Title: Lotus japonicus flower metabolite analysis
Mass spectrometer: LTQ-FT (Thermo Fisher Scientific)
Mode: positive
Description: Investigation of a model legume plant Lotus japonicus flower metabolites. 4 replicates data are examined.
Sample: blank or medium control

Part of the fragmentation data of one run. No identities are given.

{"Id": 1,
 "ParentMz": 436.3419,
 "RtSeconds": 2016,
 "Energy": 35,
 "mass_to_charge": [278.9923,390.9192,392.0465,417.0806,418.0795],
 "h": [22,1000,88,29,22]}

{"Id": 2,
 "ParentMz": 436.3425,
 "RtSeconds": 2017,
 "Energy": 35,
 "mass_to_charge": [149.0840,278.9845,390.9404,391.9592,394.9486],
 "h": [46,32,1000,83,25]}

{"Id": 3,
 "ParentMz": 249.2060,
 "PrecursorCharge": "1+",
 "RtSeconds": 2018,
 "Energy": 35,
 "mass_to_charge": [115.0102,116.0599,116.9663,172.9739,174.0293,175.0665,191.0721,205.0687,208.9055,230.9459],
 "h": [319,34,139,1000,121,59,21,80,25,46]}

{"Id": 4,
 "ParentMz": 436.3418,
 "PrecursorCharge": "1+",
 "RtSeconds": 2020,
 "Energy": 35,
 "mass_to_charge": [389.0092,389.9733,390.9801,392.0765,394.8961,416.9123],
 "h": [25,21,1000,85,42,22]}

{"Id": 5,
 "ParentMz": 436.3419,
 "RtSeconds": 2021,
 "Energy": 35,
 "mass_to_charge": [149.1052,260.7771,390.9833,392.0235,394.9963],
 "h": [28,29,1000,83,23]}

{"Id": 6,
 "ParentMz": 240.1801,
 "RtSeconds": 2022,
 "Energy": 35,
 "mass_to_charge": [89.1094,133.0485,151.0858,177.0227,195.0521,196.2112],
 "h": [144,316,25,62,1000,48]}

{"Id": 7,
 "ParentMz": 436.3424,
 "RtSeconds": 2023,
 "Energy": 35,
 "mass_to_charge": [149.1161,388.9469,390.4153,391.0434,392.0204,395.0571,416.9648],
 "h": [21,22,139,1000,131,27,28]}

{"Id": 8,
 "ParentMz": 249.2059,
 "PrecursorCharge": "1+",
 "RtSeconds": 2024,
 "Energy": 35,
 "mass_to_charge": [101.0732,114.9115,115.9839,117.0531,172.9772,174.0423,174.9999,204.9766,230.9565,233.0259],
 "h": [54,325,29,123,1000,99,85,96,55,28]}

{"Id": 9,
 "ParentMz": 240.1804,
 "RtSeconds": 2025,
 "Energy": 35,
 "mass_to_charge": [89.0404,133.0503,134.0846,151.0812,177.0824,195.0314,196.0859,221.0729],
 "h": [136,334,29,30,76,1000,62,21]}

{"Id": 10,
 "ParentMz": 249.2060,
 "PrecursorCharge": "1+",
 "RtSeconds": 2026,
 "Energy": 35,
 "mass_to_charge": [101.0681,114.9588,116.0614,117.0765,173.0359,174.1212,175.1185,205.0615,230.9706],
 "h": [59,328,22,125,1000,89,64,94,52]}

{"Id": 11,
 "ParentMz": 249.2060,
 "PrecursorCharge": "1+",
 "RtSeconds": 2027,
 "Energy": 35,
 "mass_to_charge": [101.1014,115.0042,116.0137,117.0744,132.9433,173.0190,174.0299,175.0167,205.0741,230.9354,233.0484],
 "h": [65,359,31,119,20,1000,139,68,92,76,21]}

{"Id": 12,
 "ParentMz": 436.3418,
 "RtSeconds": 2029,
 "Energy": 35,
 "mass_to_charge": [149.0156,388.9618,390.9281,392.0629,419.1598],
 "h": [24,30,1000,107,24]}

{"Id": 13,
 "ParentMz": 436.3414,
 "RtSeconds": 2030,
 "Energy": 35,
 "mass_to_charge": [149.0424,388.9229,390.9235,392.0381,394.8050,416.9243],
 "h": [20,22,1000,108,43,28]}

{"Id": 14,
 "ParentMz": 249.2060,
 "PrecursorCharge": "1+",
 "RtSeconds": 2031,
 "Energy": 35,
 "mass_to_charge": [101.0972,114.9958,116.0397,117.0380,173.0356,174.0413,175.0582,204.9826,230.9203,232.9910],
 "h": [64,334,28,158,1000,112,67,75,50,22]}

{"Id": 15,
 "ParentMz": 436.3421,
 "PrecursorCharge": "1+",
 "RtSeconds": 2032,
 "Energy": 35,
 "mass_to_charge": [149.0549,388.8577,390.9208,392.0353,394.8640],
 "h": [23,22,1000,90,45]}

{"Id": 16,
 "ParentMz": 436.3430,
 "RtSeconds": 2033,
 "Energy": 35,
 "mass_to_charge": [149.1078,390.9719,392.0702,417.0117],
 "h": [23,1000,87,28]}

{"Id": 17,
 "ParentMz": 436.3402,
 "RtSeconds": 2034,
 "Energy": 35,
 "mass_to_charge": [149.0476,390.9184,391.9532,394.1179,394.9409,416.9769],
 "h": [32,1000,79,22,28,34]}

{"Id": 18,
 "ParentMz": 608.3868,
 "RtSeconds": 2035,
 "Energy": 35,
 "mass_to_charge": [221.1198,309.1277,353.1075,560.9931,561.8373,562.9147,591.1910,592.2960],
 "h": [31,32,25,20,20,31,1000,226]}

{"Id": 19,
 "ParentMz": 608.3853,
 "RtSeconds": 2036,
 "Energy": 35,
 "mass_to_charge": [309.2100,353.0412,397.0051,503.2099,547.2556,591.1605,592.1515],
 "h": [21,28,20,33,24,1000,209]}

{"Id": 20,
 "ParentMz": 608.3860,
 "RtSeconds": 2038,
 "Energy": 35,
 "mass_to_charge": [264.9688,309.1164,353.1009,441.0527,503.3289,547.1809,591.1667,592.2264],
 "h": [28,25,26,24,22,24,1000,239]}

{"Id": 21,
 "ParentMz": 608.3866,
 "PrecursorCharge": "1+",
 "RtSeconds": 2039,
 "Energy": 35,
 "mass_to_charge": [221.0296,265.0951,309.0419,352.9487,441.1054,503.1646,547.1343,560.8995,591.2184,592.2462],
 "h": [20,21,40,26,33,21,20,23,1000,202]}

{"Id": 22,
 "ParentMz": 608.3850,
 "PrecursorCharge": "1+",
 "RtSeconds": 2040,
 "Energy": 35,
 "mass_to_charge": [309.1533,547.2357,591.2264,592.2783],
 "h": [24,24,1000,217]}

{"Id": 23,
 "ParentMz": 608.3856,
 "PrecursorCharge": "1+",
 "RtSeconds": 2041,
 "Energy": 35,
 "mass_to_charge": [265.0041,353.0458,503.2557,547.1576,591.2069,592.2618],
 "h": [29,24,22,26,1000,217]}

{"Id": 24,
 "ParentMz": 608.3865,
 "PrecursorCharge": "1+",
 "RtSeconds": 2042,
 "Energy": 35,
 "mass_to_charge": [503.2220,547.2534,591.1544,592.2114],
 "h": [27,24,1000,193]}

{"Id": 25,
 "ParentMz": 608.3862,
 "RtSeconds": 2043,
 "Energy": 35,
 "mass_to_charge": [264.9740,309.1251,353.1166,440.9899,547.1327,591.0920,592.2037],
 "h": [23,30,31,20,25,1000,211]}

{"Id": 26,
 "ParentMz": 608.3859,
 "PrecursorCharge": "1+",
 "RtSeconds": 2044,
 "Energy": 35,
 "mass_to_charge": [397.1010,503.3400,547.2424,560.8092,591.1793,592.2624],
 "h": [22,24,37,23,1000,245]}

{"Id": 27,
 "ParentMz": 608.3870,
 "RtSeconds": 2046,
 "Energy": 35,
 "mass_to_charge": [353.1107,397.0979,547.4161,573.0054,591.1331,592.2126],
 "h": [24,21,26,20,1000,229]}

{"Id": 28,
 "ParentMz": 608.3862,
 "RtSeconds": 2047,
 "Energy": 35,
 "mass_to_charge": [264.9491,353.2441,561.0323,562.9020,591.2144,592.2992],
 "h": [30,23,36,21,1000,268]}

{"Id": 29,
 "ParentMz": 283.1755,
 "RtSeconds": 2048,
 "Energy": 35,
 "mass_to_charge": [88.9970,133.0488,177.0009,239.0994],
 "h": [43,81,65,1000]}

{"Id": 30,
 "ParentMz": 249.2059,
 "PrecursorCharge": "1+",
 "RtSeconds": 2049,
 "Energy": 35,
 "mass_to_charge": [101.0645,114.9525,116.1354,116.9941,172.9813,174.0222,174.9910,205.1064,231.0347,233.0492],
 "h": [68,354,36,143,1000,118,63,99,56,22]}

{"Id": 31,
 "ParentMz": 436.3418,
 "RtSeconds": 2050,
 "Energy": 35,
 "mass_to_charge": [390.9301,391.9781,394.8626,417.0782],
 "h": [1000,113,24,34]}

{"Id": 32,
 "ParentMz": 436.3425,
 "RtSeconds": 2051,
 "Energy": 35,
 "mass_to_charge": [149.1046,278.9105,388.9352,390.9016,391.9290,394.8391,417.0526,419.1585],
 "h": [33,27,43,1000,103,29,41,33]}

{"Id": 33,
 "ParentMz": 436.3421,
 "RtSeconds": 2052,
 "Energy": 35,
 "mass_to_charge": [148.9706,390.9145,391.9294,394.9144,416.9064],
 "h": [23,1000,142,34,23]}

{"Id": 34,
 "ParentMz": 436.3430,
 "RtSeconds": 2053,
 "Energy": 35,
 "mass_to_charge": [149.1184,389.8770,390.9742,392.0955,394.8786,417.0525],
 "h": [22,28,1000,107,26,24]}

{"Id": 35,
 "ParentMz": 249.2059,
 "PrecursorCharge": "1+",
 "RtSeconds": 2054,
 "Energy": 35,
 "mass_to_charge": [100.9792,114.9846,115.9931,117.0910,173.0180,174.0275,175.0621,205.0841,209.0484,231.0228,233.0457],
 "h": [56,346,27,133,1000,104,81,113,22,57,25]}

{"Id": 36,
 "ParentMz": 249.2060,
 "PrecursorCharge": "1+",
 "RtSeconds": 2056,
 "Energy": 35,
 "mass_to_charge": [101.0022,114.9681,116.0374,117.0233,172.9543,173.9463,174.9760,205.0858,231.1223],
 "h": [45,303,23,111,1000,116,70,97,43]}

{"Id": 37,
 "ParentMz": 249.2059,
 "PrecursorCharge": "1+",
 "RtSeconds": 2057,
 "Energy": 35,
 "mass_to_charge": [101.0203,114.9585,116.0472,117.0892,172.9899,174.0334,174.9802,205.0083,209.0304,230.9914,233.0101],
 "h": [66,323,34,117,1000,142,77,99,24,58,28]}

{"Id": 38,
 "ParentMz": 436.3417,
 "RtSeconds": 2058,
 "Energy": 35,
 "mass_to_charge": [303.1170,390.9228,391.9223,395.0823,419.0682],
 "h": [23,1000,80,29,35]}

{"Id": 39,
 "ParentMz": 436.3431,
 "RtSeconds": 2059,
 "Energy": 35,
 "mass_to_charge": [303.0345,390.9444,391.9327,394.9864,416.7619],
 "h": [26,1000,108,28,21]}

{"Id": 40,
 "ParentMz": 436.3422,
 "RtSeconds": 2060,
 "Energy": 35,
 "mass_to_charge": [148.9447,389.0297,390.9333,391.9513,394.8906,417.0269,418.8866],
 "h": [24,23,1000,113,29,41,27]}

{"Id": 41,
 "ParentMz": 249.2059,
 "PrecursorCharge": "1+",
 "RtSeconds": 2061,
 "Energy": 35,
 "mass_to_charge": [101.0987,114.9662,116.1492,117.0652,172.9635,173.9777,174.9254,205.0175,230.9246],
 "h": [56,339,34,120,1000,120,72,102,44]}

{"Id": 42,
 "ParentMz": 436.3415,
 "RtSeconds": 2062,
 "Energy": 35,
 "mass_to_charge": [149.0055,390.9416,392.0209,395.0001,417.0159],
 "h": [27,1000,81,27,22]}

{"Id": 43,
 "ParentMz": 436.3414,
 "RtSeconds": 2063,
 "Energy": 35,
 "mass_to_charge": [149.0128,279.0886,390.9582,392.0637,395.1133,417.1217,419.0822],
 "h": [33,20,1000,77,34,27,25]}

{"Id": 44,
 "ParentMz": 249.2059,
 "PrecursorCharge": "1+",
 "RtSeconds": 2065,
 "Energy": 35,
 "mass_to_charge": [101.0169,114.9952,117.0444,133.0179,173.0460,174.0679,175.0296,205.0159,230.9576,233.0179],
 "h": [69,336,127,24,1000,118,60,74,49,23]}

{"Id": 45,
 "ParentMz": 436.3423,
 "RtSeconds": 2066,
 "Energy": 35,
 "mass_to_charge": [148.9693,390.9218,391.9159,394.8280,417.1788],
 "h": [23,1000,108,24,22]}

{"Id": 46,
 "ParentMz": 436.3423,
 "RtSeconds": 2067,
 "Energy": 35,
 "mass_to_charge": [149.1707,390.9319,392.0036,395.0503,417.0104,418.4867],
 "h": [20,1000,92,49,30,28]}

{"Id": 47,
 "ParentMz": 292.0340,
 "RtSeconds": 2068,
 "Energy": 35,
 "mass_to_charge": [245.0675,246.0276,247.0310,250.9167,251.9131,268.7103,275.1368],
 "h": [60,21,30,1000,46,48,42]}

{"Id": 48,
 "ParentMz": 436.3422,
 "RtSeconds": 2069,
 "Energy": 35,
 "mass_to_charge": [149.0504,278.8937,390.8766,391.9750,394.8663,417.0354],
 "h": [26,20,1000,108,22,29]}

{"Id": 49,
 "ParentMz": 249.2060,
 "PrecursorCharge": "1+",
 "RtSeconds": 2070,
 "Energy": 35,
 "mass_to_charge": [101.0739,114.9874,116.1026,117.0942,172.9805,174.0115,174.9449,204.9759,230.8725,232.7991],
 "h": [67,339,31,123,1000,114,52,98,57,28]}

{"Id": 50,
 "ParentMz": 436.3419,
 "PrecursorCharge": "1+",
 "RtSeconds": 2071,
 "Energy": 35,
 "mass_to_charge": [279.0352,390.9200,392.0250,393.3661,394.8694,417.0034,419.2945],
 "h": [26,1000,102,26,46,26,21]}

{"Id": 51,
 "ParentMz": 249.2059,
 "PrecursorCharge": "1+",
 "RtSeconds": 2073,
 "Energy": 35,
 "mass_to_charge": [114.9669,117.0263,173.0229,173.9957,174.9786,204.9418,208.8818,230.9529,232.9832],
 "h": [325,117,1000,111,71,81,23,38,29]}
